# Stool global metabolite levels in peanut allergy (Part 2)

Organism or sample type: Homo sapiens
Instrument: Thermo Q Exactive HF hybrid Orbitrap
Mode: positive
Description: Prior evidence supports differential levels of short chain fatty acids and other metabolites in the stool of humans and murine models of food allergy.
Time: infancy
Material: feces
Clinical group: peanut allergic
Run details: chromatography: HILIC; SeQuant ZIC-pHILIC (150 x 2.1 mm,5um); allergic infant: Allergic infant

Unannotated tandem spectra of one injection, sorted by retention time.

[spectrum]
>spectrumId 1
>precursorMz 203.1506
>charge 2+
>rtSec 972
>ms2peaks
58.933=0.008
64.414=0.008
70.066=0.475
71.061=0.222
72.082=0.017
75.006=0.009
78.126=0.009
78.180=0.009
78.274=0.010
78.311=0.008
78.336=0.008
81.655=0.011
81.692=0.008
81.821=0.009
81.826=0.010
85.434=0.009
85.549=0.009
85.585=0.013
86.360=0.009
88.088=0.104
93.695=0.007
93.929=0.009
112.113=0.010
115.087=0.089
116.071=0.273
121.022=0.008
126.103=0.009
129.139=0.013
133.097=0.140
135.262=0.008
154.346=0.007
158.129=0.071
172.108=0.277
172.418=0.007
203.151=1.000
218.750=0.010

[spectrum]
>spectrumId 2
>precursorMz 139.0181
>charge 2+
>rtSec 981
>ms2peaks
56.966=1.000
58.934=0.089
63.840=0.095
70.692=0.103
71.928=0.092
72.029=0.089
74.975=0.104
75.071=0.130
78.092=0.103
78.249=0.088
78.279=0.118
78.294=0.083
78.325=0.087
78.371=0.148
78.380=0.099
78.524=0.085
78.552=0.079
81.729=0.121
81.812=0.148
81.838=0.126
81.866=0.099
81.894=0.123
85.520=0.102
85.572=0.120
86.359=0.109
89.691=0.140
93.938=0.083
94.050=0.093
95.194=0.080
96.223=0.130
98.610=0.084
132.453=0.104
135.310=0.100
159.058=0.098

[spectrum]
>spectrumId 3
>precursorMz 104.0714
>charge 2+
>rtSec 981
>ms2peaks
58.066=0.143
59.074=0.034
60.082=1.000
87.045=0.049

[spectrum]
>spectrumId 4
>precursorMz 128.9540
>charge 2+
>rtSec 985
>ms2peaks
58.940=0.027
62.983=0.208
63.681=0.023
66.317=0.028
69.110=0.022
69.114=0.026
70.701=0.031
73.917=0.026
75.061=0.028
77.806=0.032
78.360=0.027
78.367=0.026
78.372=0.036
78.399=0.046
78.414=0.028
78.419=0.024
78.425=0.035
78.435=0.028
81.950=0.042
81.961=0.032
85.657=0.033
85.718=0.034
89.673=0.025
89.687=0.032
94.025=0.027
94.055=0.031
107.889=0.045
128.954=1.000
135.393=0.029

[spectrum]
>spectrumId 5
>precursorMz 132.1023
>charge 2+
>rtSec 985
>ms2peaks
54.129=0.039
58.939=0.040
69.071=0.036
70.700=0.051
71.660=0.034
72.045=0.065
72.082=0.204
73.085=0.403
74.866=0.040
77.783=0.038
77.833=0.045
78.026=0.038
78.031=0.039
81.449=0.048
85.193=0.048
85.347=0.046
85.419=0.039
86.097=0.882
86.367=0.043
93.454=0.047
93.813=0.035
93.843=0.037
96.232=0.038
98.067=0.038
98.224=0.038
114.092=0.063
115.095=1.000
121.794=0.045
143.083=0.047

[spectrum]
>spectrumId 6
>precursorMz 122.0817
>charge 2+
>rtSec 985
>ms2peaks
58.066=0.075
61.029=0.078
68.050=0.224
69.035=0.263
70.700=0.050
71.591=0.053
74.587=0.053
74.668=0.049
74.673=0.058
74.678=0.058
77.745=0.054
77.889=0.059
77.930=0.074
77.947=0.053
81.045=0.600
81.436=0.051
81.464=0.075
81.494=0.058
85.206=0.054
86.061=0.259
87.045=0.060
89.178=0.053
89.212=0.054
93.479=0.059
93.514=0.064
98.091=0.048
99.113=0.055
103.050=0.051
103.296=0.049
104.071=0.647
105.071=0.080
107.882=0.062
108.406=0.052
108.970=0.052
122.082=1.000
138.571=0.050

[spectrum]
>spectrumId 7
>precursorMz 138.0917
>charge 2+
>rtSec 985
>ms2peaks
51.295=0.038
58.936=0.048
59.365=0.042
69.210=0.042
70.697=0.057
72.348=0.044
78.579=0.056
78.635=0.041
78.644=0.059
78.693=0.044
78.746=0.056
78.770=0.059
78.783=0.049
82.076=0.051
82.288=0.044
82.297=0.049
84.995=0.043
86.103=0.055
86.365=0.055
91.055=0.051
93.070=0.050
94.479=0.044
95.050=0.044
95.243=0.041
96.229=0.056
98.878=0.058
103.055=0.053
121.065=1.000
138.091=0.089
152.832=0.046
152.884=0.088

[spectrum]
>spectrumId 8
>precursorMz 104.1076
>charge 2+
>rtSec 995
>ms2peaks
58.066=0.032
59.074=0.005
60.082=0.200
86.061=0.005
87.045=0.017
104.108=1.000

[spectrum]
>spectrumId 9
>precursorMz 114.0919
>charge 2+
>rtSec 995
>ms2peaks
54.123=0.010
55.055=0.040
60.045=0.035
64.413=0.016
66.597=0.010
67.055=0.009
69.071=0.045
72.045=0.044
72.082=0.054
72.165=0.011
72.264=0.017
75.343=0.010
75.369=0.011
75.373=0.012
78.543=0.010
78.552=0.011
78.557=0.010
78.574=0.009
78.635=0.009
78.682=0.016
78.687=0.014
78.726=0.012
79.055=0.052
82.219=0.011
82.224=0.010
82.261=0.010
83.086=0.017
86.000=0.012
86.005=0.012
86.360=0.012
96.081=0.039
96.220=0.010
97.066=0.013
107.879=0.010
114.092=1.000
121.237=0.009

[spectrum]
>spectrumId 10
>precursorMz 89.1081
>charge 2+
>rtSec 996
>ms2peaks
72.045=0.017
72.082=1.000

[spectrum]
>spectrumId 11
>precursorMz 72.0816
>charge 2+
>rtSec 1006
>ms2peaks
55.055=0.011
64.060=0.005
64.137=0.005
64.178=0.005
66.771=0.007
69.425=0.006
69.440=0.006
72.082=1.000
75.423=0.008
75.529=0.007
75.570=0.006
75.593=0.006
77.841=0.005
78.735=0.006
78.790=0.006
78.921=0.006
82.303=0.005
86.361=0.005

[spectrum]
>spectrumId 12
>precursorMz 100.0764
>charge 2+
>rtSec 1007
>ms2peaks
55.055=0.040
56.050=0.115
61.503=0.011
63.915=0.010
64.416=0.013
69.206=0.010
69.210=0.011
69.238=0.007
69.259=0.009
72.081=0.012
72.118=0.011
72.153=0.010
72.175=0.012
72.201=0.010
75.240=0.009
75.272=0.010
75.278=0.010
77.775=0.009
77.944=0.013
78.538=0.010
78.546=0.008
78.561=0.009
78.586=0.009
78.617=0.010
82.066=0.049
82.091=0.012
82.117=0.009
83.086=0.033
85.819=0.009
85.885=0.008
85.892=0.010
86.022=0.009
94.292=0.008
100.076=1.000
107.880=0.011

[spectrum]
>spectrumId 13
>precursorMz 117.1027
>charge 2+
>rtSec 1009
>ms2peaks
50.343=0.022
55.055=0.029
58.030=0.055
58.930=0.025
70.690=0.026
72.082=0.600
72.602=0.028
75.561=0.026
77.934=0.038
78.980=0.023
79.055=0.028
79.060=0.031
82.435=0.030
82.527=0.026
82.574=0.020
82.613=0.025
86.356=0.030
99.323=0.025
100.076=1.000
117.103=0.159
121.773=0.028

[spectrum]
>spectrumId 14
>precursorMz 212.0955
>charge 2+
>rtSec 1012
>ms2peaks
58.066=0.054
59.050=0.011
70.066=0.021
72.082=0.037
88.076=0.011
90.092=0.031
98.061=0.009
123.011=0.029
125.071=0.009
168.069=0.009
195.113=0.094
212.095=1.000

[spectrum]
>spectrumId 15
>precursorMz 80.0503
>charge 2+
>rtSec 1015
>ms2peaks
53.039=0.018
80.050=1.000
96.045=0.005

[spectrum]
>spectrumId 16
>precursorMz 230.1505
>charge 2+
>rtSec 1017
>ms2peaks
55.055=0.036
58.931=0.025
70.690=0.026
72.345=0.025
72.350=0.023
75.412=0.022
75.449=0.032
75.498=0.021
78.656=0.026
78.680=0.022
78.768=0.032
78.774=0.027
78.781=0.025
82.328=0.030
84.082=0.119
85.040=0.096
86.087=0.026
86.093=0.034
86.354=0.032
90.035=0.025
90.142=0.023
96.219=0.023
99.154=0.023
107.866=0.021
113.072=0.026
121.747=0.023
121.775=0.029
129.103=0.047
141.067=0.025
146.319=0.023
153.868=0.030
169.097=0.156
186.124=0.046
195.114=0.048
213.123=0.620
230.150=1.000

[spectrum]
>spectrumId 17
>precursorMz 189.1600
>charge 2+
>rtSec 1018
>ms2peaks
56.050=0.022
58.931=0.018
60.082=0.351
67.055=0.031
69.485=0.014
69.721=0.015
69.760=0.014
70.066=0.018
72.081=0.016
72.106=0.016
72.491=0.019
72.568=0.018
75.732=0.018
77.771=0.017
77.936=0.018
78.838=0.022
78.986=0.016
79.013=0.017
79.063=0.018
79.068=0.019
82.407=0.018
82.722=0.014
84.082=1.000
86.355=0.017
94.848=0.018
95.214=0.019
99.256=0.015
130.086=0.713
132.085=0.017
151.915=0.015
154.051=0.019
189.160=0.998

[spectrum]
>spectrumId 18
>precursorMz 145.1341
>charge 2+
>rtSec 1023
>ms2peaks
54.118=0.185
57.575=0.188
59.607=0.176
62.930=0.182
72.081=0.213
72.517=0.203
72.571=0.208
72.593=0.187
72.598=0.297
75.653=0.210
75.718=0.257
77.825=0.180
78.958=0.197
78.963=0.203
79.044=0.312
79.049=0.286
82.567=0.202
82.599=0.199
86.097=1.000
86.351=0.363
86.379=0.184
86.420=0.205
94.820=0.188
96.211=0.287
104.531=0.253
107.862=0.307
121.765=0.210
121.967=0.276
128.108=0.900
132.104=0.184
145.133=0.837
154.072=0.184

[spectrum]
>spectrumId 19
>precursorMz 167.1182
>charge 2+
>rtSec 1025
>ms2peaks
69.589=0.010
72.082=1.000
78.950=0.010
78.956=0.010
78.994=0.011
86.353=0.012
86.403=0.010
96.045=0.041
167.119=0.013

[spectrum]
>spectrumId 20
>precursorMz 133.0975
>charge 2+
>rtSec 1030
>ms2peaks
61.434=0.020
69.662=0.019
69.800=0.022
70.066=1.000
72.694=0.027
72.708=0.021
75.675=0.019
75.718=0.022
75.742=0.024
75.776=0.023
75.837=0.029
75.881=0.022
79.041=0.021
79.068=0.023
79.135=0.019
79.159=0.029
82.593=0.026
82.660=0.025
82.699=0.025
82.748=0.020
86.353=0.030
86.391=0.024
86.520=0.022
86.557=0.020
86.583=0.023
90.559=0.022
96.217=0.025
115.087=0.047
116.071=0.490
117.443=0.017
154.157=0.028

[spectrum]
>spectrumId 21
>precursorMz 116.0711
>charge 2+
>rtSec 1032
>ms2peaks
69.674=0.011
70.066=1.000
72.629=0.013
75.821=0.011
75.854=0.014
79.138=0.010
82.748=0.012
90.632=0.012
94.856=0.011
96.214=0.012
116.071=0.280

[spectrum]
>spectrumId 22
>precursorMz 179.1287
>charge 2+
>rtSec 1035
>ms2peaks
52.431=0.057
58.066=0.105
58.928=0.056
64.409=0.064
67.055=0.227
70.066=0.479
72.622=0.071
72.801=0.065
72.925=0.070
75.744=0.063
76.041=0.069
77.771=0.062
79.151=0.079
79.397=0.068
82.708=0.067
82.842=0.061
84.081=0.875
85.065=0.122
86.354=0.087
86.653=0.060
107.868=0.089
121.065=0.579
121.770=0.075
142.086=0.066
147.613=0.378
152.071=0.137
154.161=0.103
154.194=0.081
179.129=1.000
182.187=0.065
186.207=0.069
192.922=0.066

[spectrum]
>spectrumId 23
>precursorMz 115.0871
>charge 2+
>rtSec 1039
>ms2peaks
70.066=1.000
97.077=0.069
115.087=0.238

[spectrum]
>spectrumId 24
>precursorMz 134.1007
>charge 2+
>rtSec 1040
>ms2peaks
50.095=0.030
63.932=0.034
66.585=0.031
69.305=0.030
69.310=0.030
70.066=0.357
70.682=0.032
71.069=1.000
75.331=0.054
78.534=0.029
78.582=0.037
78.641=0.037
78.645=0.056
78.671=0.032
82.065=0.034
82.081=0.033
82.100=0.035
82.117=0.031
82.178=0.058
82.237=0.043
85.833=0.030
85.888=0.029
85.953=0.041
85.960=0.038
86.027=0.029
86.347=0.040
89.995=0.040
90.003=0.045
90.034=0.033
96.207=0.047
103.965=0.037
116.091=0.062
117.075=0.574
121.764=0.035
126.352=0.031
132.467=0.029

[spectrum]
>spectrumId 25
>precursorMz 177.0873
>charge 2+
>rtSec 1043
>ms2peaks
58.930=0.018
59.050=0.012
61.672=0.011
70.066=1.000
71.050=0.029
72.082=0.099
75.807=0.012
76.092=0.012
77.763=0.013
78.894=0.012
79.319=0.017
86.353=0.014
86.358=0.017
86.536=0.015
99.499=0.013
107.871=0.020
114.055=0.027
115.087=0.212
116.071=0.804
121.776=0.014
133.097=0.115
149.023=0.024
160.097=0.284
166.927=0.014
177.087=0.076

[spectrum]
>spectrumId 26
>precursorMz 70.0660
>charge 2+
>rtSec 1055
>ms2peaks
64.415=0.006
68.050=0.016
70.066=1.000
72.636=0.006
72.640=0.008
75.765=0.006
79.094=0.006

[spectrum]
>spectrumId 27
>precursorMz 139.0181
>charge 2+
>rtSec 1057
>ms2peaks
51.577=0.078
54.123=0.076
56.966=1.000
68.001=0.111
71.961=0.110
74.940=0.116
75.002=0.121
75.011=0.090
75.034=0.147
75.056=0.106
77.938=0.113
78.217=0.128
78.231=0.093
78.298=0.117
78.331=0.145
78.355=0.097
78.360=0.135
81.815=0.139
81.882=0.115
85.488=0.122
85.574=0.136
85.613=0.098
85.619=0.134
85.646=0.123
89.598=0.119
89.677=0.121
93.914=0.116
107.869=0.097
114.756=0.115
122.069=0.161
132.466=0.124
135.179=0.100
154.512=0.109
155.823=0.099
159.057=0.097

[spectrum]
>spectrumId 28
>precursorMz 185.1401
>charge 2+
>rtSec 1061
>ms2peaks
64.412=0.029
67.390=0.021
69.841=0.028
69.851=0.028
72.082=1.000
72.691=0.024
72.782=0.023
72.794=0.026
72.799=0.025
75.897=0.025
75.981=0.025
77.939=0.026
79.049=0.025
79.137=0.032
79.143=0.020
79.176=0.029
79.276=0.025
79.282=0.022
82.835=0.026
97.077=0.095
107.873=0.033
114.066=0.188
121.776=0.024
125.327=0.023
132.273=0.025
168.113=0.757
182.299=0.021
185.140=0.528

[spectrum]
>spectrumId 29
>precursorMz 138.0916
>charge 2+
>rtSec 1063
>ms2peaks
53.494=0.032
66.969=0.051
69.729=0.034
69.914=0.036
72.640=0.043
72.733=0.033
72.780=0.041
72.840=0.034
75.750=0.040
75.765=0.043
75.788=0.032
75.799=0.033
75.830=0.036
75.922=0.031
76.003=0.034
77.772=0.035
79.108=0.045
79.227=0.047
79.250=0.041
79.305=0.040
79.324=0.052
79.367=0.041
86.461=0.034
86.491=0.033
90.571=0.038
91.055=0.078
93.071=0.132
100.403=0.037
103.055=0.040
104.568=0.043
104.849=0.032
104.958=0.035
110.209=0.037
121.065=1.000
132.350=0.038
154.376=0.033

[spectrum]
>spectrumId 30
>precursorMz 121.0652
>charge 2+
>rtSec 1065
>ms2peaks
50.098=0.008
53.040=0.057
53.434=0.008
54.134=0.008
54.821=0.008
55.964=0.008
62.915=0.008
72.051=0.010
75.180=0.012
75.316=0.011
77.039=0.067
77.835=0.009
78.470=0.016
78.488=0.010
78.561=0.010
78.626=0.012
82.190=0.010
89.796=0.012
89.842=0.012
91.055=0.271
93.071=0.298
94.245=0.009
95.050=0.144
96.220=0.010
98.997=0.010
103.055=0.343
105.045=0.093
107.876=0.011
121.065=1.000
133.247=0.012
138.562=0.012
